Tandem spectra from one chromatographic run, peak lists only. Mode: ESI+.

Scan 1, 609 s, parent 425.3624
m=425.3634 h=100
m=423.3767 h=15
m=423.2499 h=8
m=419.4143 h=9
m=405.3226 h=7
m=368.9423 h=9
m=366.2097 h=12
m=366.0119 h=11
m=350.9055 h=6
m=325.2838 h=6
m=324.0981 h=7
m=313.1589 h=11
m=298.1670 h=10
m=268.2987 h=9
m=265.2791 h=9
m=264.2634 h=15
m=245.1178 h=6
m=243.2912 h=12
m=218.0835 h=9
m=203.1051 h=8
m=198.9955 h=14
m=175.0675 h=9
m=99.0406 h=12
m=89.0575 h=14
m=86.0977 h=12

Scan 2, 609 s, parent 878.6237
m=875.6291 h=9
m=860.6082 h=11
m=784.3326 h=8
m=725.5511 h=9
m=699.5651 h=8
m=698.5508 h=22
m=633.2969 h=8
m=603.5471 h=9
m=575.4964 h=8
m=560.4442 h=7
m=537.5082 h=23
m=536.5068 h=100
m=521.5108 h=9
m=520.5164 h=13
m=519.4999 h=28
m=518.4953 h=36
m=508.4897 h=12
m=506.4933 h=17
m=461.3264 h=7
m=444.3263 h=8
m=319.1641 h=7
m=306.9703 h=7
m=305.9809 h=14
m=286.0107 h=8
m=284.9940 h=7
m=272.2590 h=19
m=269.0025 h=9
m=266.2772 h=7
m=264.2714 h=13
m=247.2418 h=9
m=239.0833 h=9
m=235.7721 h=7
m=213.1128 h=9
m=184.0761 h=12
m=124.0844 h=7
m=92.0159 h=8

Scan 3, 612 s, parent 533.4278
m=533.4269 h=100
m=531.4061 h=11
m=531.3531 h=22
m=530.5724 h=16
m=518.4672 h=10
m=498.3964 h=10
m=494.4016 h=9
m=492.3791 h=35
m=491.3778 h=66
m=489.6965 h=11
m=487.3152 h=9
m=479.2569 h=10
m=474.3650 h=12
m=455.2051 h=14
m=379.3031 h=12
m=378.3650 h=13
m=378.2954 h=14
m=364.2782 h=9
m=342.3034 h=9
m=301.1733 h=12
m=297.2602 h=10
m=282.2805 h=14
m=270.0848 h=11
m=264.2655 h=10
m=256.2579 h=10
m=245.7832 h=12
m=238.2500 h=9
m=216.7724 h=9
m=213.1380 h=9
m=204.0914 h=9
m=197.1287 h=13
m=193.0831 h=10
m=185.0717 h=14
m=154.0815 h=19
m=132.0970 h=10
m=87.0407 h=15

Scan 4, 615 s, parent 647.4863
m=647.4821 h=100
m=645.4715 h=40
m=644.6256 h=11
m=613.2163 h=18
m=589.4440 h=11
m=567.5093 h=12
m=558.5051 h=15
m=516.1075 h=12
m=483.3349 h=11
m=391.3210 h=11
m=391.2427 h=11
m=368.2236 h=12
m=366.2693 h=11
m=365.3416 h=13
m=364.2512 h=13
m=353.2281 h=11
m=335.2191 h=32
m=298.1660 h=12
m=281.9473 h=20
m=265.2659 h=13
m=264.2680 h=55
m=262.2659 h=19
m=233.1142 h=14
m=227.1300 h=12
m=213.1643 h=11
m=184.0721 h=43
m=181.0002 h=11
m=177.1139 h=12
m=171.1128 h=15
m=167.9213 h=12
m=167.1442 h=14
m=164.0082 h=20
m=137.1272 h=11
m=120.9638 h=15
m=87.0370 h=12
m=82.0600 h=17

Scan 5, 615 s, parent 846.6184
m=846.6155 h=100
m=843.6470 h=25
m=808.0079 h=16
m=807.5530 h=17
m=786.1905 h=15
m=783.6287 h=17
m=782.5592 h=37
m=781.5421 h=16
m=780.5516 h=30
m=725.5443 h=38
m=721.4805 h=20
m=703.5883 h=16
m=662.6006 h=15
m=661.6190 h=46
m=597.4827 h=22
m=549.4145 h=15
m=465.2312 h=21
m=442.5331 h=15
m=363.2056 h=21
m=349.1374 h=16
m=348.1390 h=23
m=324.1149 h=15
m=299.1003 h=15
m=298.1042 h=21
m=297.1005 h=15
m=296.0860 h=16
m=279.0830 h=27
m=274.9846 h=15
m=213.0627 h=19
m=185.0733 h=27
m=184.0698 h=78
m=181.0858 h=20
m=178.1180 h=16
m=171.1411 h=17
m=124.9936 h=18
m=101.0685 h=19

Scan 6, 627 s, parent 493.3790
m=493.3813 h=7
m=464.4208 h=4
m=454.3304 h=17
m=452.3322 h=12
m=451.3961 h=4
m=451.3314 h=40
m=450.6995 h=3
m=435.3217 h=7
m=434.7516 h=4
m=434.4325 h=3
m=434.3232 h=26
m=433.3202 h=76
m=407.3331 h=4
m=406.3293 h=39
m=405.3252 h=100
m=394.2478 h=4
m=383.1880 h=4
m=381.4195 h=3
m=378.2001 h=5
m=356.3355 h=3
m=321.1974 h=4
m=320.3216 h=4
m=274.2761 h=4
m=253.9940 h=3
m=253.1014 h=3
m=253.0357 h=6
m=235.0361 h=4
m=224.0737 h=3
m=195.0576 h=4
m=188.0640 h=3
m=182.0791 h=8
m=181.0523 h=4
m=177.0873 h=7
m=159.8142 h=4
m=137.0154 h=4
m=98.9828 h=4

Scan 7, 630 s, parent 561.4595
m=561.4644 h=100
m=559.5126 h=47
m=559.4621 h=25
m=544.4737 h=17
m=544.4227 h=16
m=543.4676 h=16
m=522.4123 h=25
m=521.4291 h=17
m=520.4125 h=38
m=519.4092 h=72
m=517.3918 h=21
m=486.4349 h=17
m=480.9918 h=20
m=451.3355 h=16
m=433.3281 h=27
m=425.4072 h=19
m=416.3335 h=16
m=415.3566 h=17
m=408.3330 h=16
m=407.3215 h=25
m=406.3354 h=21
m=405.3145 h=29
m=384.1118 h=18
m=369.2969 h=15
m=331.1426 h=21
m=285.2352 h=19
m=281.0640 h=18
m=270.1215 h=16
m=268.1680 h=19
m=252.0564 h=17
m=207.0933 h=17
m=197.1320 h=21
m=195.1248 h=19
m=161.1367 h=31
m=154.0844 h=19
m=89.0555 h=31

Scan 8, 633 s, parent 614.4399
m=614.4391 h=100
m=597.4675 h=13
m=582.3174 h=12
m=502.3093 h=37
m=453.8404 h=13
m=453.4467 h=13
m=451.3960 h=15
m=446.2446 h=25
m=442.8966 h=13
m=416.3323 h=12
m=391.1997 h=16
m=390.1903 h=23
m=379.3685 h=15
m=369.3456 h=15
m=339.2979 h=16
m=333.1996 h=12
m=308.8107 h=17
m=303.1671 h=13
m=289.1523 h=15
m=283.2236 h=14
m=249.1113 h=13
m=249.0789 h=13
m=242.0359 h=11
m=239.0905 h=16
m=218.1648 h=13
m=206.1469 h=14
m=198.1963 h=12
m=187.0947 h=15
m=164.1124 h=12
m=144.0732 h=12
m=129.0824 h=13
m=109.1127 h=17
m=106.0467 h=15
m=101.0677 h=16
m=89.0575 h=15
m=83.0788 h=12

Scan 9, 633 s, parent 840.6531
m=837.6610 h=13
m=836.6702 h=12
m=836.5821 h=7
m=784.5604 h=11
m=782.5578 h=9
m=781.5568 h=17
m=780.7386 h=8
m=780.5601 h=25
m=725.5381 h=10
m=722.4708 h=8
m=721.4673 h=9
m=697.6104 h=8
m=651.4743 h=8
m=643.6311 h=8
m=577.5208 h=10
m=542.4923 h=7
m=521.3545 h=8
m=511.0480 h=7
m=487.9078 h=9
m=447.2875 h=7
m=410.2256 h=9
m=409.2151 h=11
m=319.2906 h=7
m=298.0988 h=14
m=297.0953 h=100
m=280.0849 h=12
m=279.0851 h=45
m=263.2399 h=8
m=261.0823 h=9
m=235.0909 h=9
m=229.1368 h=7
m=184.0698 h=19
m=146.9796 h=12
m=133.0836 h=7
m=101.0664 h=10
m=86.0918 h=10

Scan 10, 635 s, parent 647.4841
m=647.4868 h=100
m=645.5344 h=13
m=645.4720 h=17
m=645.2758 h=6
m=644.4984 h=11
m=644.4529 h=7
m=603.0972 h=7
m=535.3171 h=6
m=518.3264 h=6
m=517.3267 h=6
m=511.4027 h=5
m=508.4498 h=6
m=508.3683 h=7
m=427.2897 h=5
m=407.3281 h=6
m=405.0204 h=5
m=393.2653 h=5
m=391.2520 h=7
m=337.2502 h=7
m=335.2224 h=17
m=313.2874 h=5
m=312.2995 h=6
m=305.9699 h=5
m=293.1137 h=6
m=281.1130 h=7
m=270.9183 h=5
m=264.2670 h=11
m=255.2372 h=5
m=253.2625 h=7
m=217.0767 h=6
m=184.0690 h=6
m=173.1151 h=8
m=168.9685 h=5
m=161.1181 h=5
m=133.0880 h=5
m=81.0670 h=5

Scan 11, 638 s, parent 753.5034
m=751.5314 h=7
m=749.4943 h=8
m=697.4764 h=8
m=695.5209 h=9
m=692.4261 h=7
m=598.4826 h=7
m=571.5579 h=10
m=570.5179 h=7
m=551.5035 h=9
m=542.4892 h=7
m=515.4153 h=8
m=495.3454 h=7
m=482.3550 h=7
m=480.4490 h=7
m=473.3211 h=7
m=439.3886 h=7
m=425.2780 h=7
m=374.2010 h=7
m=337.3447 h=9
m=253.0689 h=47
m=185.0741 h=7
m=184.0708 h=100
m=181.0446 h=11
m=164.0073 h=9
m=146.9747 h=8
m=135.1114 h=7
m=134.0919 h=9
m=132.0990 h=7
m=131.0341 h=7
m=124.9954 h=11
m=102.0625 h=8
m=101.0676 h=22
m=99.0775 h=7
m=93.0633 h=7
m=89.0532 h=8
m=86.0935 h=10

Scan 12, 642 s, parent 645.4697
m=645.4694 h=100
m=643.5134 h=23
m=643.4767 h=14
m=625.4560 h=15
m=612.5970 h=13
m=589.4447 h=18
m=585.3591 h=14
m=562.3788 h=14
m=470.3480 h=19
m=453.9981 h=17
m=393.2822 h=16
m=387.3559 h=13
m=385.3242 h=18
m=370.3671 h=15
m=347.2242 h=13
m=343.2647 h=26
m=337.2446 h=16
m=335.2282 h=13
m=333.2018 h=17
m=313.2689 h=46
m=305.8457 h=13
m=298.1800 h=15
m=279.2737 h=14
m=277.2179 h=13
m=265.1134 h=15
m=264.2725 h=28
m=257.2236 h=13
m=248.2362 h=14
m=231.1488 h=14
m=221.2207 h=14
m=220.2077 h=19
m=205.1012 h=17
m=181.1529 h=15
m=177.1088 h=14
m=121.0558 h=17
m=109.1005 h=19

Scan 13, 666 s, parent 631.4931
m=631.4905 h=100
m=629.6025 h=10
m=629.4702 h=63
m=628.5278 h=12
m=613.3998 h=12
m=585.5377 h=12
m=537.3771 h=11
m=500.3925 h=11
m=490.3581 h=10
m=471.1076 h=10
m=402.3820 h=13
m=399.2697 h=10
m=390.2097 h=13
m=347.2174 h=10
m=339.2806 h=10
m=335.2612 h=13
m=320.2300 h=15
m=310.2981 h=16
m=305.1685 h=11
m=299.1697 h=10
m=298.3073 h=12
m=295.1877 h=10
m=292.1967 h=10
m=291.1951 h=13
m=289.1634 h=12
m=286.0450 h=12
m=258.1429 h=12
m=241.1129 h=10
m=225.1350 h=12
m=215.1633 h=10
m=195.0610 h=10
m=171.1337 h=11
m=149.1353 h=12
m=144.1070 h=12
m=133.0817 h=37
m=109.1006 h=14

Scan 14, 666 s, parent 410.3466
m=410.3435 h=100
m=408.4177 h=11
m=408.3697 h=9
m=407.8835 h=8
m=393.7045 h=15
m=389.2248 h=9
m=370.2848 h=11
m=368.3860 h=7
m=363.2216 h=7
m=350.2910 h=16
m=326.3347 h=13
m=324.2722 h=9
m=323.1358 h=11
m=319.2383 h=15
m=310.2560 h=10
m=298.2559 h=10
m=288.1468 h=17
m=286.7515 h=10
m=283.1609 h=6
m=268.3309 h=7
m=267.1307 h=10
m=253.1465 h=8
m=207.0991 h=12
m=191.1934 h=16
m=185.0885 h=12
m=171.0323 h=10
m=154.1313 h=13
m=148.0231 h=8
m=143.0684 h=15
m=135.1144 h=11
m=129.0196 h=13
m=126.0362 h=13
m=114.0241 h=5
m=112.0164 h=10
m=48.9664 h=8

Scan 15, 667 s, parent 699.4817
m=697.6411 h=8
m=697.4852 h=17
m=696.5052 h=8
m=683.5639 h=14
m=683.5034 h=7
m=682.5416 h=9
m=681.5196 h=7
m=681.4692 h=7
m=631.5596 h=8
m=631.4883 h=16
m=567.4537 h=8
m=561.4868 h=8
m=558.5063 h=8
m=547.3947 h=7
m=521.5040 h=12
m=520.5092 h=24
m=496.2700 h=7
m=492.4645 h=7
m=367.2142 h=8
m=357.3242 h=7
m=334.7700 h=7
m=305.2865 h=7
m=266.2801 h=12
m=264.2708 h=9
m=221.1411 h=8
m=184.0726 h=100
m=177.1090 h=7
m=176.1447 h=10
m=164.0085 h=7
m=145.8279 h=7
m=135.0774 h=8
m=119.0818 h=20
m=109.1006 h=8
m=101.0747 h=8
m=89.0537 h=8
m=81.0280 h=10

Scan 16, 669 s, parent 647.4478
m=647.4510 h=100
m=645.6110 h=6
m=645.4813 h=5
m=644.6122 h=4
m=644.5751 h=4
m=640.5633 h=4
m=602.4093 h=4
m=536.3325 h=11
m=535.3190 h=28
m=482.8275 h=4
m=463.3844 h=4
m=461.2430 h=6
m=390.8094 h=4
m=386.2759 h=4
m=380.3563 h=5
m=351.1460 h=4
m=325.1962 h=4
m=311.1344 h=5
m=283.2302 h=4
m=265.2638 h=4
m=264.3235 h=5
m=264.2641 h=4
m=262.2495 h=4
m=245.2224 h=4
m=214.0734 h=5
m=213.0747 h=7
m=211.0564 h=7
m=207.0669 h=4
m=205.2003 h=4
m=195.0631 h=5
m=185.0974 h=5
m=184.0690 h=5
m=167.0689 h=4
m=163.0750 h=5
m=140.8982 h=4
m=115.0705 h=4

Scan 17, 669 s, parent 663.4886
m=663.4880 h=100
m=661.4409 h=11
m=660.6420 h=8
m=630.6204 h=8
m=606.5294 h=10
m=579.4618 h=8
m=576.4702 h=11
m=560.4604 h=7
m=558.4550 h=12
m=530.4578 h=8
m=524.4676 h=15
m=523.4777 h=16
m=474.4211 h=7
m=427.1830 h=8
m=422.2610 h=10
m=421.2600 h=22
m=394.9703 h=9
m=382.2778 h=9
m=356.1515 h=8
m=311.2904 h=11
m=309.2788 h=7
m=290.2586 h=9
m=284.9188 h=8
m=265.2746 h=10
m=264.2698 h=17
m=264.2296 h=8
m=262.0403 h=8
m=229.9560 h=8
m=228.8510 h=7
m=175.1429 h=8
m=165.0943 h=8
m=128.0265 h=9
m=123.1136 h=9
m=113.1297 h=10
m=107.0809 h=10
m=77.0339 h=8

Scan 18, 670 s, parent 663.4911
m=663.4920 h=100
m=661.5045 h=5
m=661.4569 h=10
m=660.5421 h=5
m=648.6766 h=5
m=623.3261 h=6
m=577.4767 h=6
m=576.5537 h=6
m=576.4587 h=11
m=572.2992 h=6
m=549.5466 h=6
m=534.3266 h=6
m=523.4867 h=10
m=496.2837 h=6
m=435.2673 h=5
m=424.3204 h=6
m=422.2682 h=5
m=421.2663 h=22
m=360.2841 h=5
m=311.2542 h=5
m=294.2369 h=7
m=283.2882 h=5
m=279.2875 h=5
m=266.2900 h=7
m=264.2629 h=10
m=264.2309 h=9
m=257.2399 h=6
m=252.2523 h=7
m=239.2369 h=5
m=238.2202 h=5
m=199.0796 h=6
m=193.1943 h=6
m=133.1001 h=6
m=128.0276 h=9
m=125.0206 h=5
m=81.0638 h=7

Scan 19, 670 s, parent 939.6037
m=939.6129 h=100
m=935.7387 h=8
m=920.5471 h=9
m=900.1342 h=12
m=821.4489 h=10
m=806.5614 h=8
m=802.5919 h=8
m=802.4510 h=10
m=798.5197 h=11
m=752.5385 h=8
m=731.5343 h=11
m=642.5447 h=9
m=610.2828 h=13
m=605.4651 h=9
m=595.1835 h=8
m=594.5144 h=8
m=577.4960 h=16
m=576.5060 h=13
m=575.5137 h=8
m=575.4803 h=11
m=522.3146 h=9
m=420.3632 h=9
m=378.1861 h=10
m=353.1768 h=13
m=340.2922 h=9
m=339.2997 h=9
m=338.2820 h=10
m=337.7849 h=8
m=337.2725 h=18
m=313.2686 h=14
m=311.2620 h=8
m=290.8664 h=10
m=233.0359 h=11
m=173.1133 h=10
m=109.8974 h=12
m=96.0835 h=12

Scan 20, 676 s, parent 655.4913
m=655.4885 h=100
m=599.4966 h=10
m=593.2925 h=10
m=590.5615 h=12
m=589.5367 h=18
m=588.5303 h=27
m=544.3665 h=11
m=516.2075 h=10
m=487.0046 h=11
m=414.3804 h=10
m=399.2971 h=12
m=389.2518 h=11
m=375.2505 h=17
m=372.3936 h=11
m=360.2693 h=12
m=339.2891 h=11
m=320.2261 h=11
m=319.2221 h=12
m=318.1662 h=10
m=314.3095 h=11
m=314.0382 h=10
m=313.2742 h=10
m=312.2512 h=10
m=308.3240 h=11
m=305.8526 h=10
m=265.2460 h=10
m=264.2658 h=24
m=262.2340 h=10
m=258.0116 h=11
m=252.2673 h=11
m=247.1693 h=10
m=244.2217 h=10
m=225.0840 h=10
m=200.1549 h=10
m=144.0722 h=14
m=87.0928 h=15

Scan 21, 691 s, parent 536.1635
m=533.4684 h=11
m=520.5029 h=17
m=519.4869 h=14
m=519.1404 h=14
m=518.4935 h=11
m=505.1068 h=11
m=504.1041 h=11
m=503.1131 h=17
m=488.4779 h=13
m=423.4076 h=11
m=417.0356 h=14
m=416.0338 h=24
m=415.0338 h=39
m=359.0290 h=28
m=342.0423 h=11
m=341.0166 h=11
m=301.0548 h=21
m=300.0605 h=22
m=299.3031 h=21
m=299.1241 h=10
m=299.0634 h=100
m=283.2813 h=14
m=282.2800 h=24
m=281.2972 h=12
m=281.2604 h=12
m=281.0521 h=46
m=280.2669 h=18
m=262.2541 h=34
m=250.2474 h=13
m=240.0987 h=11
m=239.2268 h=10
m=225.0400 h=12
m=167.0515 h=24
m=151.0393 h=15
m=149.0450 h=23
m=147.0620 h=14

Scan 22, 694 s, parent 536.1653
m=534.4443 h=15
m=430.4019 h=19
m=416.0397 h=13
m=415.0341 h=26
m=399.3224 h=12
m=343.0087 h=13
m=326.9645 h=16
m=301.0596 h=26
m=300.0619 h=37
m=299.3077 h=26
m=299.0599 h=100
m=285.0634 h=14
m=282.2762 h=37
m=281.2941 h=19
m=281.0538 h=18
m=268.7016 h=12
m=266.9936 h=17
m=265.2780 h=16
m=264.2705 h=17
m=263.2508 h=18
m=262.3174 h=15
m=262.2521 h=24
m=225.0385 h=28
m=223.2325 h=13
m=223.0613 h=15
m=222.1646 h=12
m=221.1524 h=14
m=221.0903 h=14
m=209.0111 h=16
m=167.0532 h=16
m=151.0443 h=12
m=150.0443 h=15
m=149.0442 h=26
m=148.0620 h=15
m=96.9386 h=14
m=70.9358 h=13

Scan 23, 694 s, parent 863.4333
m=863.4369 h=100
m=861.6420 h=20
m=859.6227 h=18
m=852.3434 h=11
m=806.5630 h=10
m=797.5456 h=9
m=725.6940 h=12
m=711.4771 h=12
m=667.4910 h=10
m=663.3579 h=11
m=629.4783 h=15
m=623.5057 h=11
m=557.2888 h=12
m=499.2802 h=10
m=493.3989 h=11
m=475.4179 h=11
m=429.2553 h=20
m=427.2479 h=23
m=398.2129 h=10
m=389.1884 h=11
m=367.1371 h=12
m=335.2239 h=11
m=331.2215 h=12
m=331.1491 h=12
m=328.1607 h=12
m=297.1438 h=12
m=282.1342 h=10
m=255.1518 h=11
m=237.0948 h=16
m=184.0699 h=14
m=133.0607 h=14
m=132.0993 h=9
m=121.0994 h=11
m=120.0871 h=11
m=119.0808 h=28
m=86.0974 h=12

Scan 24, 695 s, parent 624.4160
m=622.4660 h=24
m=621.8261 h=17
m=608.5240 h=14
m=608.3885 h=17
m=607.3799 h=35
m=579.4719 h=13
m=553.3258 h=14
m=552.3132 h=33
m=551.3309 h=39
m=536.4315 h=13
m=499.2713 h=14
m=495.3014 h=13
m=495.2651 h=100
m=467.3644 h=14
m=440.2030 h=12
m=439.2073 h=28
m=422.4144 h=13
m=421.4099 h=12
m=395.3184 h=13
m=384.1382 h=12
m=383.1368 h=12
m=325.1176 h=13
m=313.2808 h=27
m=307.1886 h=14
m=292.3013 h=13
m=265.2813 h=16
m=263.2583 h=18
m=246.0857 h=14
m=231.1605 h=15
m=229.1400 h=12
m=225.2150 h=13
m=210.0815 h=14
m=182.1707 h=14
m=160.1336 h=13
m=147.1147 h=14
m=128.1132 h=15

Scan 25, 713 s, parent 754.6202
m=752.5258 h=6
m=712.3769 h=6
m=711.4855 h=14
m=669.5269 h=6
m=608.6717 h=7
m=601.1425 h=6
m=483.3788 h=6
m=465.4029 h=6
m=463.3382 h=6
m=441.2463 h=6
m=389.3064 h=6
m=383.2079 h=7
m=354.2976 h=6
m=353.2731 h=7
m=328.1393 h=6
m=311.2121 h=7
m=291.2217 h=6
m=271.0736 h=16
m=255.0822 h=6
m=253.2156 h=6
m=253.0692 h=36
m=252.1981 h=6
m=235.0584 h=7
m=213.1151 h=7
m=210.0846 h=6
m=185.0711 h=6
m=184.0717 h=100
m=182.0502 h=7
m=181.0885 h=7
m=181.0463 h=22
m=166.0948 h=6
m=163.0753 h=7
m=162.9027 h=7
m=146.9814 h=8
m=133.0585 h=7
m=46.9875 h=7

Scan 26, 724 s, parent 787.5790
m=785.6021 h=32
m=784.5696 h=20
m=753.5270 h=17
m=745.4637 h=24
m=721.5693 h=16
m=721.5020 h=16
m=651.5060 h=17
m=649.5067 h=37
m=646.4875 h=15
m=599.5016 h=18
m=575.4912 h=16
m=548.4861 h=16
m=533.3958 h=16
m=467.3847 h=19
m=448.2794 h=17
m=423.3045 h=17
m=419.4321 h=18
m=405.1120 h=17
m=377.2065 h=16
m=371.1962 h=18
m=339.2313 h=19
m=310.2825 h=18
m=309.2871 h=19
m=260.1287 h=15
m=213.1201 h=16
m=211.0936 h=16
m=197.1366 h=19
m=194.0839 h=26
m=187.0970 h=17
m=184.0725 h=100
m=164.0077 h=18
m=137.1268 h=19
m=134.0206 h=17
m=128.9828 h=29
m=104.1106 h=19
m=61.0879 h=19

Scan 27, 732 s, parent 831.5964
m=831.5977 h=100
m=828.5485 h=12
m=811.7457 h=12
m=791.8259 h=12
m=778.6465 h=13
m=764.5165 h=12
m=761.4937 h=18
m=719.5130 h=19
m=689.6255 h=12
m=654.6078 h=14
m=647.5018 h=13
m=646.4800 h=16
m=632.6307 h=14
m=569.6053 h=15
m=531.3531 h=12
m=507.2458 h=12
m=450.8019 h=12
m=446.5240 h=12
m=424.4156 h=13
m=335.2120 h=12
m=311.2546 h=13
m=303.0987 h=14
m=267.0868 h=23
m=265.0714 h=12
m=263.1138 h=16
m=261.1505 h=15
m=249.0827 h=18
m=245.1516 h=12
m=225.0365 h=16
m=221.1144 h=12
m=220.1518 h=17
m=205.0842 h=17
m=184.0743 h=38
m=182.1228 h=16
m=164.0008 h=13
m=137.1158 h=17

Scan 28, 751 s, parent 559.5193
m=559.5185 h=100
m=557.5809 h=16
m=557.4903 h=14
m=556.5848 h=8
m=556.4570 h=7
m=552.3101 h=10
m=539.5422 h=6
m=520.0377 h=7
m=519.3942 h=8
m=517.4750 h=7
m=515.3203 h=12
m=477.3861 h=10
m=443.3639 h=10
m=384.9278 h=16
m=369.3441 h=11
m=366.7851 h=5
m=358.9655 h=10
m=335.1021 h=8
m=321.2920 h=12
m=308.2888 h=11
m=307.0545 h=7
m=305.1798 h=9
m=302.0140 h=10
m=296.9742 h=8
m=295.9063 h=11
m=293.0511 h=7
m=280.2657 h=13
m=269.2476 h=9
m=260.2271 h=10
m=226.9522 h=19
m=226.8690 h=8
m=205.1077 h=8
m=200.9525 h=8
m=199.0913 h=13
m=120.0000 h=10

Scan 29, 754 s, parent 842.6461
m=842.6463 h=47
m=840.6164 h=22
m=840.4739 h=19
m=839.5588 h=19
m=807.5411 h=19
m=795.6602 h=21
m=786.5858 h=20
m=724.4733 h=22
m=673.5854 h=25
m=621.4790 h=23
m=613.4522 h=21
m=545.3958 h=29
m=490.1411 h=26
m=483.0025 h=20
m=462.4096 h=24
m=422.8924 h=23
m=411.2254 h=27
m=409.2156 h=35
m=351.1834 h=19
m=336.1463 h=27
m=319.1309 h=19
m=297.0950 h=93
m=281.0925 h=26
m=280.0872 h=22
m=279.0860 h=100
m=265.3039 h=20
m=262.0759 h=27
m=261.0728 h=19
m=253.7407 h=20
m=251.0941 h=23
m=235.0969 h=23
m=233.0715 h=21
m=189.1205 h=27
m=102.0722 h=27
m=100.9725 h=23
m=84.8915 h=19

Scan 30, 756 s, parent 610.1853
m=420.9913 h=25
m=418.9975 h=19
m=417.0373 h=10
m=415.0460 h=20
m=400.9846 h=16
m=373.1165 h=11
m=358.0625 h=10
m=357.0712 h=19
m=356.0692 h=49
m=355.0697 h=100
m=339.9666 h=11
m=326.1417 h=10
m=316.7047 h=12
m=301.0538 h=19
m=300.0621 h=16
m=299.0612 h=53
m=286.0099 h=23
m=285.0085 h=31
m=282.2820 h=22
m=281.0532 h=19
m=270.9777 h=12
m=266.9984 h=25
m=264.2653 h=11
m=252.2623 h=12
m=248.0618 h=10
m=247.2359 h=10
m=241.0909 h=15
m=239.0942 h=42
m=227.0276 h=11
m=225.0432 h=22
m=223.0637 h=11
m=221.0826 h=34
m=151.1037 h=12
m=151.0453 h=11
m=149.0448 h=25
m=117.0910 h=13

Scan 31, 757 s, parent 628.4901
m=626.6677 h=4
m=586.5987 h=4
m=571.4453 h=4
m=562.5074 h=13
m=561.5056 h=47
m=560.5901 h=5
m=560.5025 h=100
m=560.4127 h=4
m=553.3855 h=6
m=545.1302 h=4
m=543.4930 h=4
m=536.2599 h=4
m=526.1531 h=4
m=467.3889 h=5
m=452.4345 h=4
m=420.9231 h=4
m=403.9082 h=5
m=370.3842 h=4
m=365.3211 h=5
m=355.2918 h=4
m=355.0708 h=4
m=339.1941 h=6
m=314.2864 h=4
m=283.2624 h=4
m=264.2705 h=4
m=262.2514 h=4
m=245.2242 h=5
m=226.9500 h=4
m=224.0753 h=4
m=163.1447 h=5
m=161.1526 h=6
m=155.1479 h=4
m=149.1286 h=6
m=134.0909 h=4
m=109.0948 h=4
m=87.9692 h=5

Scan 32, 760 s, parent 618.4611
m=616.5754 h=9
m=616.5271 h=8
m=616.1373 h=7
m=616.0978 h=8
m=615.7869 h=8
m=615.6291 h=7
m=615.5798 h=6
m=615.2987 h=10
m=596.8544 h=9
m=578.6620 h=8
m=575.2957 h=10
m=562.5040 h=7
m=561.9475 h=6
m=561.5062 h=21
m=561.3868 h=8
m=560.5858 h=6
m=560.5012 h=100
m=560.3370 h=6
m=524.3212 h=9
m=392.3225 h=6
m=377.2752 h=8
m=369.3555 h=6
m=359.0635 h=9
m=336.2895 h=10
m=297.2072 h=8
m=279.2317 h=6
m=264.2704 h=6
m=238.2883 h=8
m=235.1229 h=10
m=221.0827 h=9
m=170.0334 h=6
m=149.0435 h=9
m=143.0808 h=11
m=99.0428 h=13
m=87.0356 h=9
m=80.9442 h=13

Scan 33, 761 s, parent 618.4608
m=616.5715 h=9
m=616.1456 h=11
m=615.5928 h=12
m=615.1392 h=9
m=611.6537 h=8
m=600.5057 h=10
m=599.2885 h=8
m=576.5490 h=9
m=562.5076 h=16
m=561.4995 h=53
m=560.5028 h=100
m=558.5208 h=8
m=508.5500 h=8
m=503.3588 h=10
m=502.4449 h=7
m=459.3983 h=9
m=381.1996 h=8
m=377.1083 h=10
m=375.1113 h=7
m=364.3137 h=7
m=336.3287 h=8
m=309.1927 h=9
m=302.0686 h=9
m=301.2331 h=9
m=289.0182 h=7
m=286.9941 h=10
m=286.3109 h=9
m=282.2720 h=11
m=241.0915 h=11
m=223.1234 h=8
m=221.0822 h=10
m=199.1694 h=10
m=133.0818 h=15
m=125.0362 h=8
m=82.9487 h=10
m=80.9422 h=8

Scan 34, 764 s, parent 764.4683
m=762.5927 h=19
m=761.5813 h=31
m=761.4972 h=34
m=646.5803 h=26
m=639.5012 h=22
m=627.5408 h=41
m=625.5274 h=23
m=621.4694 h=17
m=620.5133 h=26
m=606.4760 h=17
m=561.5778 h=19
m=560.5062 h=45
m=415.0430 h=18
m=363.0493 h=18
m=359.0304 h=17
m=299.0649 h=17
m=281.0490 h=19
m=279.0862 h=20
m=265.2510 h=17
m=230.1299 h=19
m=227.9578 h=17
m=227.1781 h=19
m=226.9834 h=28
m=226.9497 h=48
m=208.0368 h=18
m=185.0770 h=59
m=184.0730 h=100
m=176.1509 h=18
m=170.9604 h=21
m=164.0349 h=26
m=164.0080 h=25
m=158.9616 h=46
m=120.9626 h=17
m=109.0970 h=25
m=107.9704 h=18
m=90.9713 h=35

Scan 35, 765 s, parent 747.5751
m=747.5756 h=100
m=745.6054 h=11
m=745.5506 h=29
m=663.0432 h=7
m=643.3013 h=8
m=617.5532 h=7
m=613.4893 h=10
m=611.3936 h=8
m=609.3260 h=8
m=605.5807 h=7
m=603.5367 h=13
m=575.5121 h=8
m=561.5059 h=12
m=560.4946 h=16
m=557.3474 h=7
m=523.3394 h=8
m=520.5084 h=7
m=503.2922 h=10
m=413.9365 h=8
m=405.2827 h=8
m=337.2885 h=7
m=315.0544 h=8
m=311.2903 h=7
m=252.2683 h=9
m=245.0929 h=8
m=242.0745 h=8
m=210.0910 h=7
m=206.9278 h=7
m=198.0825 h=11
m=197.0829 h=11
m=184.0690 h=15
m=178.1163 h=8
m=129.0943 h=8
m=123.1164 h=7
m=107.9142 h=8
m=86.0922 h=7

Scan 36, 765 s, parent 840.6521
m=838.5409 h=7
m=760.8397 h=7
m=731.4972 h=9
m=688.6331 h=7
m=651.4650 h=11
m=613.4697 h=8
m=563.4602 h=7
m=411.2272 h=8
m=410.2361 h=7
m=409.2205 h=20
m=375.2849 h=7
m=308.1522 h=7
m=299.1392 h=7
m=299.1039 h=15
m=298.0974 h=32
m=297.0971 h=100
m=291.1514 h=6
m=290.1449 h=8
m=281.1078 h=7
m=280.0866 h=10
m=279.7629 h=7
m=279.1448 h=7
m=279.0865 h=72
m=279.0220 h=7
m=265.2694 h=7
m=261.0785 h=9
m=251.0920 h=8
m=246.1366 h=6
m=235.0951 h=19
m=233.0745 h=8
m=233.0285 h=8
m=227.1292 h=7
m=217.0821 h=12
m=207.1002 h=11
m=190.0930 h=7
m=147.0120 h=7

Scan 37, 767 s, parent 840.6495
m=838.6824 h=9
m=780.6810 h=7
m=673.4610 h=10
m=548.1284 h=7
m=535.4138 h=6
m=521.3513 h=7
m=466.2858 h=7
m=448.2716 h=7
m=409.2884 h=6
m=409.2140 h=32
m=371.2120 h=7
m=337.1495 h=7
m=336.1451 h=22
m=318.1375 h=6
m=299.0951 h=7
m=298.0999 h=18
m=297.1537 h=8
m=297.0948 h=100
m=296.7016 h=7
m=280.0865 h=12
m=279.0841 h=65
m=261.0757 h=14
m=251.1064 h=6
m=244.1247 h=6
m=243.0637 h=9
m=236.1038 h=9
m=235.0950 h=16
m=233.0744 h=13
m=218.0942 h=6
m=207.1007 h=8
m=205.0750 h=7
m=203.1268 h=6
m=189.0930 h=7
m=174.1551 h=8
m=161.0933 h=7
m=146.1036 h=6

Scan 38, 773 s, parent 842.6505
m=842.6404 h=29
m=840.6271 h=7
m=786.5966 h=6
m=783.5527 h=6
m=780.5264 h=6
m=775.4974 h=6
m=723.5215 h=7
m=717.5559 h=8
m=674.4435 h=6
m=663.6601 h=6
m=539.3517 h=5
m=429.2402 h=6
m=409.2969 h=6
m=409.2207 h=13
m=336.1433 h=6
m=315.1061 h=6
m=313.1577 h=5
m=299.1003 h=7
m=298.0993 h=10
m=297.0951 h=100
m=297.0547 h=6
m=296.8390 h=6
m=280.0861 h=12
m=279.0851 h=72
m=261.0726 h=7
m=251.0918 h=8
m=235.1010 h=6
m=226.9396 h=6
m=223.1227 h=8
m=222.9030 h=7
m=208.1039 h=7
m=207.1014 h=7
m=195.0688 h=8
m=164.0540 h=9
m=158.9590 h=6
m=135.9426 h=6

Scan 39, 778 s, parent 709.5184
m=707.6089 h=13
m=707.5432 h=16
m=707.4732 h=14
m=707.4542 h=15
m=706.4672 h=11
m=665.4601 h=25
m=664.4581 h=56
m=663.6061 h=13
m=663.4543 h=100
m=641.5275 h=12
m=640.4939 h=17
m=638.0330 h=10
m=608.3973 h=29
m=607.3925 h=47
m=591.4891 h=12
m=561.5128 h=13
m=553.3362 h=20
m=552.3331 h=34
m=551.3284 h=41
m=535.3519 h=10
m=531.3533 h=11
m=496.2760 h=23
m=495.2626 h=45
m=493.9307 h=13
m=472.3385 h=10
m=427.2162 h=13
m=384.3461 h=14
m=367.3289 h=11
m=215.1140 h=11
m=190.0190 h=13
m=184.0759 h=12
m=165.0950 h=13
m=145.9938 h=13
m=135.0775 h=12
m=127.1188 h=11
m=120.9590 h=15

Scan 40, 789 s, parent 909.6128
m=853.7099 h=5
m=786.5014 h=5
m=782.5601 h=6
m=780.5571 h=5
m=761.5302 h=5
m=738.5129 h=8
m=685.4345 h=6
m=627.5244 h=6
m=617.5226 h=5
m=572.9694 h=6
m=325.0800 h=5
m=307.0797 h=5
m=261.0671 h=5
m=250.1632 h=8
m=250.1161 h=5
m=249.1580 h=6
m=249.1347 h=7
m=248.1680 h=27
m=248.1049 h=4
m=247.1664 h=100
m=247.1111 h=10
m=246.1300 h=4
m=244.1610 h=6
m=243.1575 h=5
m=242.2780 h=6
m=206.1447 h=5
m=191.1384 h=5
m=189.1101 h=7
m=184.0757 h=5
m=164.0074 h=4
m=148.0874 h=5
m=130.0672 h=5
m=125.0850 h=12
m=124.0835 h=21
m=119.0824 h=6
m=118.0866 h=5

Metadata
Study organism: Homo sapiens
Instrument: maXis
Preparation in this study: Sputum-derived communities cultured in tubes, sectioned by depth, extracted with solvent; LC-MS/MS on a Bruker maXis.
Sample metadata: material: sputum culture section; treatment: untreated
Project: 3D WinCF Tubes
